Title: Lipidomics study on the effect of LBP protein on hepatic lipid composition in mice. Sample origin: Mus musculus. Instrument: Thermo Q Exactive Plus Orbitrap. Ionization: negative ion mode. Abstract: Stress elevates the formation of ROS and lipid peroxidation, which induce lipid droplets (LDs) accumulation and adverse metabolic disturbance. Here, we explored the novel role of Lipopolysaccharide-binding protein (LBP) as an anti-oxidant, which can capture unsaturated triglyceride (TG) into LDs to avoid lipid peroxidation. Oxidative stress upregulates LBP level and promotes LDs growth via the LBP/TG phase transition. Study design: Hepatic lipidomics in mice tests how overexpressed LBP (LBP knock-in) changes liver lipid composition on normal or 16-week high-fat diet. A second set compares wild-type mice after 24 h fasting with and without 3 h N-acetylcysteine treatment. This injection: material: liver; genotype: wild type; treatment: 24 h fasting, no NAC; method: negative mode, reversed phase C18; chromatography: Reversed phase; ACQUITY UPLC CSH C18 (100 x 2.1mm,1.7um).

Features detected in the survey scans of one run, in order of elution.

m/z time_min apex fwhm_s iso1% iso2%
656.715 0.04 2.0e5 4 29 14
511.793 0.04 1.2e5 4 28 -
348.859 0.04 1.2e5 7 - -
266.968 0.04 1.0e5 4 - -
673.705 0.04 9.4e4 3 25 -
465.786 0.04 8.3e4 4 - -
394.891 0.18 1.0e5 21 - -
219.845 0.32 6.6e4 13 - -
215.868 0.34 3.0e5 8 - -
217.865 0.34 2.0e5 8 - -
229.920 0.34 1.1e5 7 - -
231.917 0.34 6.7e4 10 - -
205.839 0.37 8.7e4 8 - -
207.836 0.37 7.4e4 11 - -
293.870 0.60 1.1e5 29 - -
274.896 0.60 8.5e4 27 - -
243.906 0.60 8.1e4 27 - -
213.918 0.60 6.7e4 29 - -
300.784 0.62 3.2e5 23 34 12
260.898 0.62 1.1e5 24 10 -
200.851 0.64 1.0e6 23 - -
299.776 0.64 6.1e5 22 28 18
242.906 0.64 3.8e5 27 - -
259.901 0.64 3.8e5 27 - -
415.881 0.64 2.3e5 22 27 -
216.853 0.64 1.6e5 27 - -
228.853 0.64 1.4e5 27 21 -
358.826 0.64 1.3e5 22 33 -
243.913 0.64 9.9e4 27 - -
216.846 0.64 9.4e4 24 - -
297.782 0.64 9.3e4 22 - -
215.845 0.66 3.7e5 26 - -
202.857 0.66 3.4e5 26 6 -
201.850 0.66 2.9e5 23 - -
303.898 0.66 1.9e5 26 22 -
256.906 0.66 1.9e5 27 15 -
401.881 0.66 1.4e5 22 37 -
287.903 0.66 1.3e5 30 - -
283.781 0.66 1.1e5 19 - -
244.848 0.66 7.7e4 23 19 -
